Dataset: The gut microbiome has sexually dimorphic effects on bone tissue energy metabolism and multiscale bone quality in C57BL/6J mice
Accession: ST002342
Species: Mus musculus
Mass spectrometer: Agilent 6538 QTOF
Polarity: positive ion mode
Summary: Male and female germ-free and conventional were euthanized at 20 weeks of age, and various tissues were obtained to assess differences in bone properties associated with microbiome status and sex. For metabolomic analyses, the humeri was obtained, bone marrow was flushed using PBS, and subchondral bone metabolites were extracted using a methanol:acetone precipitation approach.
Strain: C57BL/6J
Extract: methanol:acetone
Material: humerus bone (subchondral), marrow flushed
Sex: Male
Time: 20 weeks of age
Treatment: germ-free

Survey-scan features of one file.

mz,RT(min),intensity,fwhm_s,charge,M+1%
124.191,8.59,1.5e3,50,-,-
126.089,8.59,1.5e3,8,-,-
124.264,8.59,1.3e3,14,-,-
204.889,8.61,3.7e3,26,-,-
122.141,8.61,1.2e3,25,-,-
112.939,8.61,9.8e2,10,-,-
174.874,8.66,2.8e3,225,-,-
115.960,8.68,5.8e3,25,-,-
108.957,8.68,5.0e3,74,-,-
193.923,8.68,2.4e3,7,-,-
305.148,8.68,1.9e3,27,-,-
111.965,8.70,2.1e3,72,-,-
156.074,8.70,1.9e3,11,-,-
130.084,8.70,1.6e3,14,-,-
1259.930,8.70,1.4e3,50,-,-
123.054,8.70,1.4e3,26,-,-
226.152,8.73,2.1e3,37,-,-
110.974,8.73,2.1e3,22,-,-
124.307,8.73,1.2e3,10,-,-
102.053,8.75,1.5e3,16,-,-
557.636,8.77,3.4e3,10,-,-
139.104,8.77,3.0e3,68,-,-
120.907,8.77,2.1e3,41,-,-
130.998,8.77,1.7e3,27,-,-
213.886,8.77,1.6e3,22,-,-
109.073,8.77,1.5e3,16,-,-
126.961,8.79,5.7e3,75,-,-
166.128,8.79,3.0e3,76,-,-
128.948,8.79,2.2e3,49,-,-
158.946,8.79,2.2e3,65,-,-
220.854,8.79,2.0e3,11,-,-
197.891,8.79,1.5e3,10,-,-
295.188,8.79,1.5e3,20,-,-
112.987,8.82,1.8e3,11,-,-
122.141,8.82,1.2e3,10,-,-
132.899,8.86,1.5e3,7,-,-
124.384,8.86,9.9e2,11,-,-
102.923,8.88,2.2e3,26,-,-
148.093,8.88,1.2e3,7,-,-
108.961,8.91,4.8e3,22,-,-
318.871,8.91,1.5e3,15,-,-
135.923,8.91,1.3e3,8,-,-
111.940,8.93,5.4e3,10,-,-
571.976,8.93,3.0e3,5,-,-
220.860,8.93,2.3e3,38,-,-
124.160,8.93,2.0e3,20,-,-
110.956,8.93,1.7e3,8,-,-
144.927,8.93,1.6e3,19,-,-
161.977,8.95,1.7e3,75,-,-
124.237,8.95,1.4e3,23,-,-
124.357,8.95,8.9e2,12,-,-
305.154,8.97,2.1e3,7,-,-
245.095,8.97,1.6e3,16,-,-
204.884,9.00,3.6e3,46,-,-
197.891,9.00,1.6e3,25,-,-
231.900,9.02,4.0e3,10,-,-
220.880,9.02,2.5e3,45,-,-
111.943,9.04,4.5e3,26,-,-
193.967,9.04,1.1e3,8,-,-
120.964,9.07,5.4e3,26,-,-
141.953,9.07,5.3e3,46,-,-
213.886,9.07,2.2e3,10,-,-
586.649,9.09,4.1e3,5,3,77
113.939,9.09,2.9e3,26,-,-
116.951,9.09,2.0e3,44,-,-
437.190,9.09,1.5e3,15,-,-
232.886,9.09,1.4e3,14,-,-
177.955,9.09,1.3e3,23,-,-
159.965,9.09,1.2e3,5,-,-
122.141,9.11,1.1e3,31,-,-
220.932,9.13,1.6e3,8,-,-
194.932,9.13,1.4e3,5,-,-
215.124,9.16,1.6e3,12,-,-
243.936,9.16,1.4e3,15,-,-
193.928,9.18,2.8e3,37,-,-
353.263,9.18,1.4e3,12,-,-
124.202,9.20,1.2e3,18,-,-
104.104,9.22,6.5e3,11,-,-
217.103,9.22,4.9e3,71,-,-
204.889,9.22,2.9e3,29,-,-
124.163,9.22,1.9e3,18,-,-
601.662,9.25,2.8e3,7,-,-
164.925,9.25,2.2e3,64,-,-
258.107,9.25,2.1e3,11,-,-
126.997,9.25,1.5e3,12,-,-
280.084,9.27,1.9e3,10,-,-
213.881,9.27,1.4e3,14,-,-
115.956,9.29,5.0e3,69,-,-
143.991,9.32,2.7e3,11,-,-
236.851,9.32,2.5e3,128,-,-
125.964,9.32,1.3e3,5,-,-
108.957,9.34,5.5e3,45,-,-
152.901,9.34,3.2e3,83,-,-
116.947,9.36,2.2e3,18,-,-
194.932,9.36,1.3e3,14,-,-
200.852,9.36,1.3e3,18,-,-
134.891,9.38,4.1e3,142,-,-
139.117,9.38,1.9e3,19,-,-
124.183,9.38,1.3e3,40,-,-
221.874,9.38,1.3e3,19,-,-
124.237,9.38,9.8e2,14,-,-
616.338,9.41,2.5e3,5,-,-
295.188,9.41,1.4e3,44,-,-
112.987,9.41,1.2e3,14,-,-
123.027,9.41,1.1e3,35,-,-
124.214,9.43,1.3e3,12,-,-
175.915,9.45,3.3e3,155,-,-
130.155,9.45,2.0e3,45,-,-
124.338,9.45,1.0e3,23,-,-
124.160,9.47,1.7e3,16,-,-
245.095,9.47,1.2e3,8,-,-
437.190,9.50,1.4e3,12,-,-
353.263,9.50,1.3e3,49,-,-
124.253,9.50,9.4e2,10,-,-
197.891,9.54,1.2e3,12,-,-
124.280,9.54,1.1e3,11,-,-
124.315,9.54,9.2e2,8,-,-
215.119,9.57,1.8e3,23,-,-
161.101,9.59,1.6e3,15,-,-
131.959,9.61,1.4e3,31,-,-
159.965,9.63,1.6e3,26,-,-
193.923,9.66,2.7e3,25,-,-
324.886,9.66,1.2e3,20,-,-
124.272,9.66,1.2e3,8,-,-
124.287,9.66,9.7e2,16,-,-
128.948,9.68,2.2e3,26,-,-
305.154,9.68,1.9e3,82,-,-
117.957,9.68,1.2e3,10,-,-
124.222,9.68,1.0e3,12,-,-
139.104,9.70,2.7e3,75,-,-
200.852,9.72,1.6e3,31,-,-
204.889,9.75,2.3e3,14,-,-
226.152,9.77,1.8e3,37,-,-
112.987,9.77,1.5e3,16,-,-
301.134,9.79,1.7e3,11,-,-
198.125,9.79,1.5e3,18,-,-
122.141,9.79,9.9e2,26,-,-
172.856,9.81,2.0e3,30,-,-
160.947,9.81,1.8e3,31,-,-
243.936,9.81,1.4e3,60,-,-
175.118,9.81,1.4e3,25,-,-
118.964,9.81,1.1e3,18,-,-
102.053,9.84,2.1e3,27,-,-
120.968,9.86,4.6e3,27,-,-
111.965,9.86,1.5e3,14,-,-
124.237,9.86,1.0e3,18,-,-
108.957,9.88,5.3e3,68,-,-
245.095,9.88,1.6e3,75,-,-
124.229,9.91,1.0e3,14,-,-
193.928,9.93,3.0e3,15,-,-
124.253,9.93,1.1e3,16,-,-
194.932,9.95,1.7e3,20,-,-
132.899,9.95,1.7e3,61,-,-
140.919,9.95,1.4e3,11,-,-
111.940,9.97,5.5e3,84,-,-
204.884,9.97,2.8e3,15,-,-
124.210,9.97,1.1e3,22,-,-
124.191,10.00,1.2e3,15,-,-
193.923,10.02,2.4e3,41,-,-
124.163,10.02,1.7e3,11,-,-
241.882,10.02,1.4e3,7,-,-
437.190,10.06,1.8e3,12,-,-
123.054,10.06,1.2e3,19,-,-
158.959,10.09,2.2e3,155,-,-
123.027,10.09,9.7e2,8,-,-
124.233,10.09,8.9e2,11,-,-
102.940,10.13,2.3e3,30,-,-
285.276,10.13,1.6e3,26,-,-
120.964,10.16,4.6e3,53,-,-
126.997,10.18,2.2e3,129,-,-
121.086,10.18,1.3e3,19,-,-
131.959,10.18,1.3e3,33,-,-
116.102,10.18,1.3e3,8,-,-
215.119,10.20,1.6e3,45,-,-
301.134,10.20,1.5e3,10,-,-
111.965,10.20,1.4e3,14,-,-
141.933,10.20,1.2e3,10,-,-
104.104,10.20,1.1e3,10,-,-
215.139,10.20,9.3e2,12,-,-
126.089,10.22,2.0e3,31,-,-
128.960,10.22,1.8e3,60,-,-
124.183,10.22,1.2e3,48,-,-
144.990,10.25,1.3e3,22,-,-
122.141,10.25,9.6e2,27,-,-
126.961,10.27,4.0e3,16,-,-
124.163,10.27,1.5e3,37,-,-
437.183,10.27,1.3e3,23,-,-
282.902,10.27,1.2e3,16,-,-
124.175,10.27,1.0e3,38,-,-
132.099,10.27,9.1e2,10,-,-
124.194,10.27,8.9e2,11,-,-
111.943,10.29,3.2e3,25,-,-
215.083,10.29,1.2e3,11,-,-
534.041,10.31,2.4e3,7,-,-
241.877,10.31,2.4e3,16,-,-
140.919,10.31,1.3e3,8,-,-
158.972,10.31,1.2e3,11,-,-
172.856,10.36,1.3e3,14,-,-
200.852,10.36,1.0e3,10,-,-
161.977,10.38,1.8e3,67,-,-
141.933,10.41,1.6e3,14,-,-
157.891,10.41,1.3e3,14,-,-
324.886,10.41,1.3e3,23,-,-
353.263,10.43,1.7e3,14,-,-
148.093,10.43,1.3e3,10,-,-
100.932,10.45,2.0e3,12,-,-
128.948,10.45,1.8e3,31,-,-
104.954,10.45,1.3e3,22,-,-
118.964,10.45,1.0e3,10,-,-
301.134,10.47,1.2e3,14,-,-
132.063,10.47,1.1e3,20,-,-
198.125,10.47,1.1e3,29,-,-
141.953,10.50,3.2e3,7,-,-
120.968,10.52,4.6e3,26,-,-
220.880,10.52,2.5e3,121,-,-
158.946,10.52,1.7e3,10,-,-
437.190,10.52,1.4e3,25,-,-
100.928,10.54,2.3e3,34,-,-
297.164,10.54,1.1e3,11,-,-
124.191,10.54,9.5e2,22,-,-
197.915,10.56,1.5e3,19,-,-
125.960,10.56,1.4e3,29,-,-
267.113,10.59,9.9e2,14,-,-
305.148,10.61,1.4e3,10,-,-
116.928,10.61,1.2e3,19,-,-
139.100,10.63,2.4e3,25,-,-
102.940,10.63,1.9e3,26,-,-
241.882,10.63,1.6e3,33,-,-
215.124,10.63,1.5e3,20,-,-
161.981,10.63,1.4e3,12,-,-
116.102,10.63,1.3e3,15,-,-
139.117,10.63,1.3e3,15,-,-
121.086,10.65,1.6e3,14,-,-
215.119,10.68,1.6e3,48,-,-
116.970,10.68,9.2e2,16,-,-
111.943,10.70,2.4e3,22,-,-
243.936,10.70,1.3e3,10,-,-
124.241,10.72,1.2e3,25,-,-
567.062,10.75,1.8e3,8,-,-
241.877,10.75,1.7e3,12,-,-
237.869,10.75,1.4e3,19,-,-
139.104,10.77,2.0e3,20,-,-
217.103,10.79,4.6e3,38,-,-
148.906,10.79,1.3e3,12,-,-
110.974,10.79,1.3e3,34,-,-
120.078,10.79,1.2e3,11,-,-
381.291,10.81,1.1e3,7,-,-
113.935,10.84,2.2e3,16,-,-
193.923,10.84,2.2e3,34,-,-
110.956,10.84,1.4e3,23,-,-
226.152,10.86,1.2e3,41,-,-
215.083,10.86,8.6e2,15,-,-
217.097,10.88,3.5e3,5,-,-
305.154,10.88,1.9e3,30,-,-
578.063,10.88,1.4e3,5,-,-
140.915,10.90,1.8e3,20,-,-
114.088,10.90,1.8e3,7,-,-
162.123,10.90,1.7e3,34,-,-
301.134,10.90,1.2e3,7,-,-
220.860,10.90,1.2e3,8,-,-
166.128,10.93,2.9e3,38,-,-
175.118,10.93,1.5e3,19,-,-
124.218,10.93,7.6e2,8,-,-
141.957,10.95,2.6e3,14,-,-
102.053,10.95,2.2e3,48,-,-
164.929,10.95,1.9e3,18,-,-
194.932,10.95,1.3e3,27,-,-
221.874,10.95,1.2e3,31,-,-
193.159,10.95,1.2e3,18,-,-
240.839,10.95,9.7e2,16,-,-
141.953,10.97,3.1e3,27,-,-
324.886,11.00,1.4e3,29,-,-
110.956,11.00,1.4e3,23,-,-
125.960,11.00,1.3e3,19,-,-
285.276,11.02,1.9e3,76,-,-
197.915,11.02,1.3e3,15,-,-
220.932,11.02,1.2e3,12,-,-
177.955,11.02,1.0e3,15,-,-
120.968,11.04,3.4e3,20,-,-
204.884,11.04,2.2e3,56,-,-
123.027,11.04,8.4e2,11,-,-
102.940,11.06,2.1e3,22,-,-
139.100,11.06,1.6e3,14,-,-
128.960,11.06,1.3e3,10,-,-
124.253,11.06,8.0e2,7,-,-
111.943,11.09,2.5e3,26,-,-
166.133,11.09,2.1e3,33,-,-
172.861,11.09,1.3e3,11,-,-
243.936,11.09,1.3e3,16,-,-
172.938,11.09,9.1e2,10,-,-
148.110,11.11,2.8e3,30,-,-
123.054,11.11,1.8e3,31,-,-
141.933,11.11,1.7e3,41,-,-
289.119,11.11,1.2e3,29,-,-
193.991,11.11,1.2e3,19,-,-
104.104,11.11,9.5e2,18,-,-
120.078,11.13,1.4e3,19,-,-
243.882,11.13,1.2e3,26,-,-
226.152,11.15,1.7e3,23,-,-
222.895,11.15,1.5e3,12,-,-
295.188,11.18,1.5e3,106,-,-
289.155,11.18,1.2e3,12,-,-
1243.954,11.18,8.9e2,27,-,-
301.134,11.20,1.5e3,16,-,-
148.906,11.20,1.4e3,14,-,-
124.986,11.20,1.0e3,22,-,-
108.957,11.22,4.4e3,12,-,-
201.883,11.22,1.4e3,31,-,-
193.972,11.22,1.1e3,12,-,-
124.233,11.22,7.8e2,11,-,-
162.123,11.25,1.8e3,35,-,-
220.932,11.25,1.7e3,33,-,-
132.099,11.25,1.1e3,11,-,-
141.953,11.27,2.8e3,53,-,-
140.919,11.27,1.8e3,10,-,-
116.102,11.27,1.2e3,11,-,-
124.218,11.27,8.4e2,10,-,-
108.961,11.29,3.6e3,19,-,-
611.082,11.29,1.5e3,7,-,-
125.960,11.29,1.2e3,26,-,-
241.882,11.31,1.4e3,25,-,-
102.053,11.34,1.3e3,11,-,-
198.125,11.34,1.2e3,12,-,-
220.875,11.36,2.1e3,31,-,-
116.947,11.36,1.2e3,10,-,-
126.961,11.38,2.4e3,16,-,-
158.066,11.38,1.4e3,12,-,-
184.883,11.40,4.0e3,226,-,-
1259.932,11.40,1.8e3,756,-,-
243.936,11.40,1.4e3,34,-,-
285.271,11.43,1.8e3,14,-,-
193.928,11.45,2.0e3,41,-,-
121.086,11.45,1.0e3,15,-,-
174.143,11.47,4.7e3,68,-,-
111.940,11.47,2.4e3,16,-,-
140.915,11.47,1.5e3,12,-,-
148.906,11.47,1.3e3,23,-,-
123.962,11.49,3.6e3,75,-,-
241.877,11.49,1.6e3,25,-,-
217.097,11.52,4.6e3,10,-,-
139.104,11.52,1.5e3,26,-,-
134.891,11.54,2.2e3,15,-,-
102.940,11.54,1.1e3,8,-,-
120.968,11.56,3.1e3,12,-,-
128.948,11.56,1.3e3,16,-,-
1221.976,11.56,1.3e3,132,-,-
100.074,11.56,1.1e3,16,-,-
245.133,11.56,9.6e2,12,-,-
226.158,11.61,1.1e3,11,-,-
140.919,11.65,1.3e3,11,-,-
126.089,11.65,1.2e3,23,-,-
178.884,11.65,1.1e3,10,-,-
120.964,11.68,3.0e3,12,-,-
124.175,11.68,9.7e2,18,-,-
111.943,11.70,2.2e3,12,-,-
437.190,11.70,1.8e3,80,-,-
102.053,11.70,1.3e3,38,-,-
109.099,11.72,9.8e2,11,-,-
121.086,11.74,1.9e3,11,-,-
241.882,11.74,1.5e3,14,-,-
285.271,11.74,1.4e3,18,-,-
158.946,11.74,9.4e2,19,-,-
120.968,11.77,3.1e3,41,-,-
115.960,11.77,2.5e3,19,-,-
193.923,11.77,1.9e3,44,-,-
100.928,11.77,1.8e3,23,-,-
128.960,11.77,1.5e3,22,-,-
381.291,11.77,1.2e3,15,-,-
110.974,11.77,1.1e3,31,-,-
204.889,11.79,1.7e3,7,-,-
166.133,11.79,1.7e3,14,-,-
246.857,11.79,9.8e2,26,-,-
111.940,11.81,2.6e3,8,-,-
305.154,11.81,2.2e3,84,-,-
289.119,11.81,1.1e3,18,-,-
150.123,11.84,2.8e3,78,-,-
220.880,11.84,1.8e3,45,-,-
132.099,11.84,1.6e3,12,-,-
116.928,11.84,1.5e3,86,-,-
528.486,11.84,1.2e3,5,-,-
239.234,11.84,9.4e2,15,-,-
141.957,11.86,3.8e3,29,-,-
528.686,11.86,1.9e3,7,-,-
130.155,11.86,1.8e3,29,-,-
197.910,11.86,1.5e3,40,-,-
123.054,11.86,1.2e3,11,-,-
226.152,11.88,1.4e3,18,-,-
193.159,11.88,1.3e3,74,-,-
124.986,11.88,9.9e2,7,-,-
157.886,11.90,1.9e3,18,-,-
108.957,11.93,3.6e3,33,-,-
132.899,11.93,1.5e3,33,-,-
120.078,11.93,1.4e3,19,-,-
537.495,11.93,1.3e3,7,-,-
301.134,11.95,1.6e3,46,-,-
124.163,11.95,1.1e3,16,-,-
256.902,11.97,1.6e3,80,-,-
217.103,11.99,3.7e3,25,-,-
126.124,11.99,1.1e3,20,-,-
243.888,11.99,9.6e2,18,-,-
